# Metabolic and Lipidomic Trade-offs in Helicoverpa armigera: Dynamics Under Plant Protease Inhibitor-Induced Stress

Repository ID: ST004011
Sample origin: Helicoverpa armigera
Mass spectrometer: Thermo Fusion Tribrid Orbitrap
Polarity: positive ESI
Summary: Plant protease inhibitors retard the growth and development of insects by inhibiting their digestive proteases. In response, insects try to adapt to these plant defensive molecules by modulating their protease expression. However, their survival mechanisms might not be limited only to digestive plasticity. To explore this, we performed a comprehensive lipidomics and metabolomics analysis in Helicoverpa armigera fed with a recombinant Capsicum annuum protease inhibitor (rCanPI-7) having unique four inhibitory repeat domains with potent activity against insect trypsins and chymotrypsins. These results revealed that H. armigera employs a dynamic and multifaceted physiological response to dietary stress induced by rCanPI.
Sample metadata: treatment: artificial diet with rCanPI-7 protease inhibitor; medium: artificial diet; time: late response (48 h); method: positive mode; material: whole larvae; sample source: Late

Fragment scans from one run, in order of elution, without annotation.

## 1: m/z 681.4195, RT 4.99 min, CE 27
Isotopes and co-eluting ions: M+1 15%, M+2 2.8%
small peaks, below 8%	496.2666 552.3287 608.3895
big peaks, above 33% of base peak	681.4199

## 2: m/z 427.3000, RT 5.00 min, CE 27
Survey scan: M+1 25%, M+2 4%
small peaks, below 8%	324.3238
big peaks, above 33% of base peak	427.3000

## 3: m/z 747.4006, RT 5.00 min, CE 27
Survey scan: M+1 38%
big peaks, above 33% of base peak	679.4134

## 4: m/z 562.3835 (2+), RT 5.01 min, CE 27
small peaks, below 8%	99.0435 162.9547 177.1109 284.2643 307.2609
mid-size peaks, 8-33%	89.0593 133.0851 503.2498
big peaks, above 33% of base peak	283.2610

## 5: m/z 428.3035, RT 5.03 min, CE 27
small peaks, below 8%	267.2665
mid-size peaks, 8-33%	369.2974
big peaks, above 33% of base peak	85.0280 428.3038

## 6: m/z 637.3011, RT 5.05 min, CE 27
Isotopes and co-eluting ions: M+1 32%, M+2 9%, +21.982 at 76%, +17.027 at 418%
small peaks, below 8%	337.0211 469.1144
mid-size peaks, 8-33%	393.0834 637.3011
big peaks, above 33% of base peak	525.1764 581.2386

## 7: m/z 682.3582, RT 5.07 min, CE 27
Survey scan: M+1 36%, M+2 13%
small peaks, below 8%	77.9753 98.0036 130.9260 200.1983 259.7334 407.6580 581.9692 619.6127 658.7978
mid-size peaks, 8-33%	86.0957 146.9806 184.0718 341.3033 525.1769
big peaks, above 33% of base peak	487.2763 546.3494 581.2390 637.3005

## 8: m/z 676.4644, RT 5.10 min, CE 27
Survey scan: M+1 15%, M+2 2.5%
mid-size peaks, 8-33%	269.1263 415.1718 434.1863 435.1885 471.2348 491.2510 528.3005
big peaks, above 33% of base peak	184.0721 267.1208 268.1243 323.1831 324.1863 325.1889 416.1758 417.1784 472.2380 473.2406 529.3030

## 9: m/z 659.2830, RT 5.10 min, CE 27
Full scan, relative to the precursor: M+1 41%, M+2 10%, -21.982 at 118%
small peaks, below 8%	89.0590 133.0849 324.1858
big peaks, above 33% of base peak	659.2828

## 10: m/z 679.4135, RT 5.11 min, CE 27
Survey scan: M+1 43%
small peaks, below 8%	679.2764 679.5217 679.5507
big peaks, above 33% of base peak	679.4136

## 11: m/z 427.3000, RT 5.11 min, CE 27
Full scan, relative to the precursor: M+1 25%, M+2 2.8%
small peaks, below 8%	324.3238
big peaks, above 33% of base peak	427.3000

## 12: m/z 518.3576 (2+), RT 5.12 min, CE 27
small peaks, below 8%	155.0692 177.1109 284.2645 307.2609
mid-size peaks, 8-33%	89.0592 133.0851
big peaks, above 33% of base peak	283.2610

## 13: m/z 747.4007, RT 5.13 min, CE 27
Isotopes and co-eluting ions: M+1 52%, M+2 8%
big peaks, above 33% of base peak	679.4135

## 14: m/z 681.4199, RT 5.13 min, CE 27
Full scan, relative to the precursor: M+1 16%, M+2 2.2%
small peaks, below 8%	76.0568 184.0726 235.0140 254.2348 496.2654 552.3298 608.3914 664.4516
big peaks, above 33% of base peak	681.4198

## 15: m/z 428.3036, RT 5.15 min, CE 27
small peaks, below 8%	267.2664
mid-size peaks, 8-33%	369.2972
big peaks, above 33% of base peak	85.0280 428.3035

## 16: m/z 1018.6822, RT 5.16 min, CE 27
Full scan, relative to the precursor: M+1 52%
mid-size peaks, 8-33%	89.0592 133.0850
big peaks, above 33% of base peak	283.2610

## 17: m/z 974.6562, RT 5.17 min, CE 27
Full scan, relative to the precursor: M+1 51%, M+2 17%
small peaks, below 8%	89.0592 133.0851
big peaks, above 33% of base peak	283.2610

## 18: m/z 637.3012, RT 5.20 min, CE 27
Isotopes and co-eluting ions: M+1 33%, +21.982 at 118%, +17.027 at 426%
small peaks, below 8%	337.0208 469.1132
mid-size peaks, 8-33%	393.0841 637.2987
big peaks, above 33% of base peak	525.1765 581.2388

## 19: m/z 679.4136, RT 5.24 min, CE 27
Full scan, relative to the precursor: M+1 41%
small peaks, below 8%	679.2766 679.3036 679.5213 679.5505
big peaks, above 33% of base peak	679.4135

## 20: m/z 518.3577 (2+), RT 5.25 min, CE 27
small peaks, below 8%	177.1110 184.0721 284.2644
mid-size peaks, 8-33%	89.0592 133.0851 307.2609
big peaks, above 33% of base peak	283.2610

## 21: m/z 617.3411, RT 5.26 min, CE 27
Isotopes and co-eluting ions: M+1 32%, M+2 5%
small peaks, below 8%	133.1000 348.8168 393.3103 419.1675 449.7578 485.1783 557.3209
big peaks, above 33% of base peak	617.3408

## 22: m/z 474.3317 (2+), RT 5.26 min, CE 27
small peaks, below 8%	155.0693 284.2648 631.3489
mid-size peaks, 8-33%	89.0593 133.0851 307.2609
big peaks, above 33% of base peak	283.2610

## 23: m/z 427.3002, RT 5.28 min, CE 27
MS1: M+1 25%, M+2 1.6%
small peaks, below 8%	324.3238
big peaks, above 33% of base peak	427.2998

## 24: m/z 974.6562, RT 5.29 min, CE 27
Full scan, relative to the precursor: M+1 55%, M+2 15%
small peaks, below 8%	89.0592 133.0851
big peaks, above 33% of base peak	283.2611

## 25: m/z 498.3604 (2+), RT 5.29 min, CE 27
small peaks, below 8%	256.2613 283.1729 284.2646 285.1783
mid-size peaks, 8-33%	89.0592 133.0851 177.1110 226.9498 284.1762
big peaks, above 33% of base peak	283.2610

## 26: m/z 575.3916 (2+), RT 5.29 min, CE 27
small peaks, below 8%	87.0434 177.1108
mid-size peaks, 8-33%	89.0593 133.0851 171.1369 173.5006 199.1678 227.1990 310.2801 507.2686
big peaks, above 33% of base peak	309.2765

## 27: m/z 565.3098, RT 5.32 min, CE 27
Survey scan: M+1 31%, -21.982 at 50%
small peaks, below 8%	401.2270 417.2210
big peaks, above 33% of base peak	565.3082

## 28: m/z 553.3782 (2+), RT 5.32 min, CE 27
small peaks, below 8%	155.0691 171.1368 177.1108 184.0720 227.1988 310.2800
mid-size peaks, 8-33%	89.0592 133.0851
big peaks, above 33% of base peak	309.2765

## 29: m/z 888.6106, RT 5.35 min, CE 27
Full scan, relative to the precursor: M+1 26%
small peaks, below 8%	259.1673
mid-size peaks, 8-33%	89.0591 133.0849
big peaks, above 33% of base peak	283.2610 284.2644 285.2675

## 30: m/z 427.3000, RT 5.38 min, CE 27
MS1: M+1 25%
small peaks, below 8%	173.4981 324.3234
big peaks, above 33% of base peak	427.3000

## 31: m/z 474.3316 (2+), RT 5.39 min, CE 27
small peaks, below 8%	99.0435 284.2646 631.3492
mid-size peaks, 8-33%	89.0593 133.0851
big peaks, above 33% of base peak	283.2610 307.2608

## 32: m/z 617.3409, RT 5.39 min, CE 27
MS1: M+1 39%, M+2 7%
small peaks, below 8%	84.0670 91.9798 93.0420 179.1635 288.0081 313.7722 551.9693
mid-size peaks, 8-33%	134.1035
big peaks, above 33% of base peak	133.1003 617.3408

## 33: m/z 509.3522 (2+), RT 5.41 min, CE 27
small peaks, below 8%	87.0437 99.0435 155.0692 173.4990 177.1109 310.2800 368.3219 675.3745
mid-size peaks, 8-33%	89.0593 133.0851
big peaks, above 33% of base peak	309.2766

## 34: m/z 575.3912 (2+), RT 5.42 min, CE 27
small peaks, below 8%	173.4992 177.1110 199.1678 228.2021 507.2673
mid-size peaks, 8-33%	89.0592 133.0851 309.2766
big peaks, above 33% of base peak	171.1368 227.1989

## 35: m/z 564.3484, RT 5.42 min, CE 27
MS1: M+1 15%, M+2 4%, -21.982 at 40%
small peaks, below 8%	80.0488 89.0591 434.2866 546.3377
big peaks, above 33% of base peak	564.3481

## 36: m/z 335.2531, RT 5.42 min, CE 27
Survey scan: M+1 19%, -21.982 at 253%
small peaks, below 8%	80.1075 84.0801 147.0792 149.0216 316.8076
big peaks, above 33% of base peak	335.2533

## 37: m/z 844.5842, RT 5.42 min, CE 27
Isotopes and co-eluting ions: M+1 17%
small peaks, below 8%	99.0434 148.8403 148.8488 155.0692
mid-size peaks, 8-33%	89.0590 133.0849 184.0719
big peaks, above 33% of base peak	283.2612 284.2645 285.2676

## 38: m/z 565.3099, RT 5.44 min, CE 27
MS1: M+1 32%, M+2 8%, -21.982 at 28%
small peaks, below 8%	401.2268 417.2215
big peaks, above 33% of base peak	565.3085

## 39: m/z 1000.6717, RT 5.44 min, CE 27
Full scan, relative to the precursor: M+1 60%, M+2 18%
small peaks, below 8%	133.0851
mid-size peaks, 8-33%	89.0592
big peaks, above 33% of base peak	309.2765

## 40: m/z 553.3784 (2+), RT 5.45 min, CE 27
small peaks, below 8%	87.0436 99.0435 155.0693 184.0723 310.2801
mid-size peaks, 8-33%	89.0592 133.0852 173.5007 177.1110 199.1679
big peaks, above 33% of base peak	171.1368 227.1989 309.2766

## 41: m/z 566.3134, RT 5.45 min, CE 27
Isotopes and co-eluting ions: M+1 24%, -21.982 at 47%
small peaks, below 8%	90.9758 149.0034 158.9628 165.9087 207.2204 226.9500 401.2264 402.2301 418.2257 447.4282
big peaks, above 33% of base peak	566.3125

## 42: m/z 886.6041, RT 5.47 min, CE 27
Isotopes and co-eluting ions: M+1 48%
small peaks, below 8%	89.0592 133.0851
big peaks, above 33% of base peak	283.2610

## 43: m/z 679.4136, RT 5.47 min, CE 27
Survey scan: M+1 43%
small peaks, below 8%	184.0723 383.6718 573.3762 648.2479
big peaks, above 33% of base peak	679.4136

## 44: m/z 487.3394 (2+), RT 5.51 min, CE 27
small peaks, below 8%	87.0433 99.0432 135.1068 155.0691 173.5031 177.1106 265.2506 310.2800 431.2313 631.3475
mid-size peaks, 8-33%	89.0592 133.0851 133.1004 134.1038 375.1692
big peaks, above 33% of base peak	309.2766 419.2739

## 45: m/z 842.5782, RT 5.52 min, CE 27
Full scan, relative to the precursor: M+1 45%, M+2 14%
small peaks, below 8%	89.0592 133.0850
big peaks, above 33% of base peak	283.2609

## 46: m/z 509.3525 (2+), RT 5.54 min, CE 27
small peaks, below 8%	99.0434 142.9377 155.0690 171.1366 173.4971 177.1106 227.1989 310.2804 675.3741
mid-size peaks, 8-33%	89.0592 133.0851 368.3216
big peaks, above 33% of base peak	309.2764

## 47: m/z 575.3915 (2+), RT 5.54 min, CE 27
small peaks, below 8%	99.0433 155.0689 177.1106 199.1679 228.2023 279.2289 507.2682
mid-size peaks, 8-33%	89.0591 133.0851 173.5006 309.2764
big peaks, above 33% of base peak	171.1368 227.1989

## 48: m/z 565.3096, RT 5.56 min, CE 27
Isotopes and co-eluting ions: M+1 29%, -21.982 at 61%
small peaks, below 8%	173.5007 401.2269 417.2228
big peaks, above 33% of base peak	565.3093

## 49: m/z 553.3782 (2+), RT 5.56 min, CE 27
small peaks, below 8%	173.5025 199.1677
mid-size peaks, 8-33%	89.0592 133.0851 309.2763
big peaks, above 33% of base peak	171.1367 227.1989

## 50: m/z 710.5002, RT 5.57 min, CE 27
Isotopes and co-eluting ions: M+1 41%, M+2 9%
big peaks, above 33% of base peak	283.2610

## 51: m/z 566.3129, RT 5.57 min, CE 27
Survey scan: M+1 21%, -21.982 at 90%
small peaks, below 8%	86.9671 90.9762 112.9513 131.1118 138.8664 158.9628 224.8654 226.9497 306.8235 315.2740 332.6518 401.2260 402.2299 418.2252
big peaks, above 33% of base peak	566.3126

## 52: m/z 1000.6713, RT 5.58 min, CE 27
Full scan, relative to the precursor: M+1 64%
small peaks, below 8%	87.0434 133.0849
mid-size peaks, 8-33%	89.0589 171.1366 199.1675 227.1990
big peaks, above 33% of base peak	309.2766

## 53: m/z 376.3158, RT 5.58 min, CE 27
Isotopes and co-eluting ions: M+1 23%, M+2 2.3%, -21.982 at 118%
small peaks, below 8%	101.8718 109.8898 148.8311 148.8399 148.8491 148.8589 229.9138 255.8010 328.2578 334.9749
big peaks, above 33% of base peak	376.3159

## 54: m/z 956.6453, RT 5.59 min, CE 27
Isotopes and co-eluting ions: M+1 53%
small peaks, below 8%	89.0592 133.0852
big peaks, above 33% of base peak	309.2765

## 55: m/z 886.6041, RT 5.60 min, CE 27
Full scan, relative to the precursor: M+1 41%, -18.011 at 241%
small peaks, below 8%	89.0592 133.0851
big peaks, above 33% of base peak	283.2610

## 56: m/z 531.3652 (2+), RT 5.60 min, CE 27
small peaks, below 8%	134.1036 155.0693 173.4993 177.1111 199.1679 228.2022
mid-size peaks, 8-33%	89.0593 133.0851 133.1003
big peaks, above 33% of base peak	171.1368 227.1989 309.2766

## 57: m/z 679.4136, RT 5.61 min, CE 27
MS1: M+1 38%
small peaks, below 8%	129.0650 147.0750 160.0323 184.0718 203.2615 407.0816 407.1149 491.8433 622.5402
big peaks, above 33% of base peak	679.4135

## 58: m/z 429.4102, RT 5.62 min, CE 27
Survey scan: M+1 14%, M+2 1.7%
small peaks, below 8%	85.0279 88.0751 218.2100
mid-size peaks, 8-33%	201.2029 255.2300 256.2333
big peaks, above 33% of base peak	200.1995 429.4099

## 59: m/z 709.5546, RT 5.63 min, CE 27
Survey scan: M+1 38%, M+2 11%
big peaks, above 33% of base peak	353.2636 379.2791

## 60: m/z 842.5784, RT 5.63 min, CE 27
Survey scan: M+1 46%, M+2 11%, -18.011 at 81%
small peaks, below 8%	89.0592 133.0851
big peaks, above 33% of base peak	283.2610

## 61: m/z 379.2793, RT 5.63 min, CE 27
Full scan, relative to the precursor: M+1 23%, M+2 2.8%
small peaks, below 8%	81.0693 95.0848 97.1006 106.0339 109.1006 161.1519 163.1460
big peaks, above 33% of base peak	379.2791

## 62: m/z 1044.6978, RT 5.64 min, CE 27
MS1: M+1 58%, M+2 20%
small peaks, below 8%	89.0591
mid-size peaks, 8-33%	309.2763
big peaks, above 33% of base peak	171.1368 227.1989

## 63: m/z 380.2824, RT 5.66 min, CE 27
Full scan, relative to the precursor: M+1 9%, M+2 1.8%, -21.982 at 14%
small peaks, below 8%	79.0068 86.9330 100.0749 118.0854 133.0853 195.1213 237.1613 240.7539
mid-size peaks, 8-33%	89.0590
big peaks, above 33% of base peak	380.2826

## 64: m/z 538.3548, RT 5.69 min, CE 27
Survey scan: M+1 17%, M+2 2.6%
small peaks, below 8%	448.3239 477.3307
mid-size peaks, 8-33%	184.0720 460.3235 538.3541
big peaks, above 33% of base peak	478.3338

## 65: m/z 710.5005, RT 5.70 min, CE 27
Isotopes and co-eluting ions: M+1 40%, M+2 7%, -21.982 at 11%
mid-size peaks, 8-33%	353.2636 354.2671 379.2787 380.2825
big peaks, above 33% of base peak	283.2610

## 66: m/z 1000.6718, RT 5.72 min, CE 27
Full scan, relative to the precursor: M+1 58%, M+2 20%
small peaks, below 8%	199.1679
mid-size peaks, 8-33%	309.2765
big peaks, above 33% of base peak	171.1367 227.1989

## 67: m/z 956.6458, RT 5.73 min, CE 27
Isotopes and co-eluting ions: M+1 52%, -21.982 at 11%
small peaks, below 8%	133.0848
mid-size peaks, 8-33%	89.0590 171.1366 199.1678 227.1988
big peaks, above 33% of base peak	309.2765

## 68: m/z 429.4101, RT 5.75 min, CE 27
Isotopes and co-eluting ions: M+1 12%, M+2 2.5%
small peaks, below 8%	85.0280
mid-size peaks, 8-33%	201.2030 255.2301
big peaks, above 33% of base peak	200.1996 256.2334 429.4099

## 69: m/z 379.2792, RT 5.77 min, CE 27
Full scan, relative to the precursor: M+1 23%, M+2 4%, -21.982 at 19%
small peaks, below 8%	81.0692 89.0592 95.0850 132.8808 133.1003 153.0895 190.0903
big peaks, above 33% of base peak	379.2792

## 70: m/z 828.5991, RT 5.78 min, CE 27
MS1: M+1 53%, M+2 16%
mid-size peaks, 8-33%	89.0592 133.0852
big peaks, above 33% of base peak	184.0720 309.2765

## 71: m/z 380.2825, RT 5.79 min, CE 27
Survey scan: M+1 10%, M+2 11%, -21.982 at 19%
small peaks, below 8%	95.0852 97.1006 109.1005 118.0854 133.0851 144.1782 145.1922 147.1696 161.0469 162.8211 304.8955 340.9892
mid-size peaks, 8-33%	81.0692 89.0591 100.0751 195.1212
big peaks, above 33% of base peak	380.2827

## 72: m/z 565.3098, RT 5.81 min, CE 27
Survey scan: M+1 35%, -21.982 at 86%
small peaks, below 8%	253.1390 315.1546 383.2169 417.2224
mid-size peaks, 8-33%	401.2270
big peaks, above 33% of base peak	565.3101

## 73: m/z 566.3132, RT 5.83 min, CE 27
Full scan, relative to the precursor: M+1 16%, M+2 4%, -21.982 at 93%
small peaks, below 8%	78.0068 95.0847 183.9634 195.1633 226.9502 339.2869 401.2271 402.2302 417.2253 418.2264 461.3559 548.3062
big peaks, above 33% of base peak	566.3138

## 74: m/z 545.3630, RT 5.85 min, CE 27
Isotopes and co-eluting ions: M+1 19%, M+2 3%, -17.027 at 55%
small peaks, below 8%	147.0795 154.0934 171.1004 214.1503 231.1574
mid-size peaks, 8-33%	153.0900 213.1471
big peaks, above 33% of base peak	133.1003 134.1036
